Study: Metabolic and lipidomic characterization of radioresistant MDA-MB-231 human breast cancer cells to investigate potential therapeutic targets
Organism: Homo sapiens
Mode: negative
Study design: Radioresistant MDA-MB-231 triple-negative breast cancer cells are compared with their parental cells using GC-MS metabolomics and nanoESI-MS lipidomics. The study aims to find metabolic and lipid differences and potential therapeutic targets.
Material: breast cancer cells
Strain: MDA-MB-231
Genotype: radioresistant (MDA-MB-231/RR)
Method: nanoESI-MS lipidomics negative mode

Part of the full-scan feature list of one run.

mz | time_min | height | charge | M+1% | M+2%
1087.1 | 1.18 | 2.5e3 | - | - | -
886.6 | 1.18 | 5.7e3 | - | - | -
759.5 | 1.18 | 5.7e3 | - | - | -
550.1 | 1.18 | 4.3e3 | - | - | -
580.3 | 1.18 | 4.2e3 | - | - | -
1063.4 | 1.18 | 3.4e3 | - | - | -
832.5 | 1.18 | 3.2e3 | - | - | -
617.3 | 1.18 | 3.2e3 | - | - | -
626.2 | 1.18 | 2.6e3 | - | - | -
613.0 | 1.19 | 6.5e3 | - | - | -
551.1 | 1.19 | 4.7e3 | - | - | -
596.1 | 1.19 | 4.7e3 | - | - | -
606.1 | 1.19 | 4.0e3 | - | - | -
533.1 | 1.19 | 3.4e3 | - | - | -
1065.3 | 1.19 | 3.3e3 | - | - | -
523.0 | 1.19 | 2.6e3 | - | - | -
538.1 | 1.19 | 5.7e3 | - | - | -
508.7 | 1.19 | 4.0e3 | - | - | -
614.0 | 1.19 | 4.7e3 | - | - | -
775.6 | 1.19 | 3.5e3 | - | - | -
774.5 | 1.19 | 3.2e3 | - | - | -
804.5 | 1.19 | 2.5e3 | - | - | -
578.2 | 1.19 | 6.2e3 | - | - | -
557.0 | 1.19 | 5.4e3 | - | - | -
595.1 | 1.19 | 4.5e3 | - | - | -
805.9 | 1.19 | 4.0e3 | - | - | -
835.4 | 1.19 | 3.9e3 | - | - | -
615.6 | 1.19 | 3.6e3 | - | - | -
833.5 | 1.19 | 3.2e3 | - | - | -
887.6 | 1.19 | 5.7e3 | - | - | -
758.4 | 1.19 | 5.0e3 | - | - | -
592.2 | 1.19 | 4.8e3 | - | - | -
818.5 | 1.19 | 4.4e3 | - | - | -
1066.8 | 1.19 | 3.3e3 | - | - | -
631.8 | 1.19 | 3.3e3 | - | - | -
864.6 | 1.19 | 3.1e3 | - | - | -
784.2 | 1.19 | 3.0e3 | - | - | -
634.0 | 1.19 | 2.9e3 | - | - | -
791.3 | 1.19 | 2.8e3 | - | - | -
809.9 | 1.19 | 2.7e3 | - | - | -
789.3 | 1.20 | 6.7e3 | 1 | 69 | -
608.9 | 1.20 | 6.6e3 | - | - | -
586.4 | 1.20 | 6.4e3 | - | - | -
592.1 | 1.20 | 4.9e3 | - | - | -
550.1 | 1.20 | 4.3e3 | - | - | -
577.2 | 1.20 | 3.7e3 | - | - | -
552.1 | 1.20 | 3.5e3 | - | - | -
805.9 | 1.20 | 3.3e3 | - | - | -
633.4 | 1.20 | 4.3e3 | - | - | -
590.4 | 1.20 | 4.1e3 | - | - | -
593.3 | 1.20 | 4.0e3 | - | - | -
575.9 | 1.20 | 4.0e3 | - | - | -
745.6 | 1.20 | 3.0e3 | - | - | -
1038.6 | 1.20 | 3.0e3 | - | - | -
804.6 | 1.20 | 2.5e3 | - | - | -
606.7 | 1.20 | 6.5e3 | - | - | -
567.0 | 1.20 | 4.7e3 | - | - | -
642.1 | 1.20 | 3.1e3 | - | - | -
764.4 | 1.20 | 2.7e3 | - | - | -
612.5 | 1.20 | 4.8e3 | - | - | -
835.7 | 1.20 | 3.8e3 | - | - | -
591.1 | 1.20 | 3.7e3 | - | - | -
1066.3 | 1.20 | 3.6e3 | - | - | -
766.6 | 1.20 | 3.5e3 | 1 | 53 | -
764.6 | 1.20 | 3.3e3 | - | - | -
1043.5 | 1.20 | 2.6e3 | - | - | -
1040.5 | 1.21 | 4.2e3 | - | - | -
540.1 | 1.21 | 3.6e3 | - | - | -
634.7 | 1.21 | 3.3e3 | - | - | -
1040.0 | 1.21 | 3.1e3 | - | - | -
1036.4 | 1.21 | 2.9e3 | - | - | -
1084.5 | 1.21 | 2.5e3 | 1 | 78 | -
509.0 | 1.21 | 4.2e3 | - | - | -
511.3 | 1.21 | 4.2e3 | - | - | -
599.9 | 1.21 | 3.8e3 | - | - | -
589.1 | 1.21 | 4.3e3 | - | - | -
721.6 | 1.21 | 3.8e3 | - | - | -
719.6 | 1.21 | 3.7e3 | - | - | -
861.6 | 1.21 | 3.1e3 | - | - | -
1089.4 | 1.21 | 2.8e3 | - | - | -
631.1 | 1.21 | 4.2e3 | - | - | -
758.0 | 1.21 | 4.1e3 | - | - | -
1039.5 | 1.21 | 3.2e3 | - | - | -
557.6 | 1.21 | 3.1e3 | - | - | -
635.3 | 1.21 | 3.0e3 | - | - | -
1014.6 | 1.21 | 2.7e3 | - | - | -
748.7 | 1.21 | 3.4e3 | - | - | -
575.6 | 1.21 | 2.8e3 | - | - | -
816.2 | 1.21 | 2.8e3 | - | - | -
538.8 | 1.22 | 4.2e3 | - | - | -
831.5 | 1.22 | 3.9e3 | - | - | -
579.1 | 1.22 | 3.9e3 | - | - | -
810.0 | 1.22 | 3.8e3 | - | - | -
762.5 | 1.22 | 3.6e3 | - | - | -
746.5 | 1.22 | 2.9e3 | - | - | -
888.5 | 1.22 | 2.8e3 | - | - | -
1060.8 | 1.22 | 2.7e3 | - | - | -
718.2 | 1.22 | 2.7e3 | - | - | -
624.0 | 1.22 | 2.6e3 | - | - | -
1012.6 | 1.22 | 2.6e3 | - | - | -
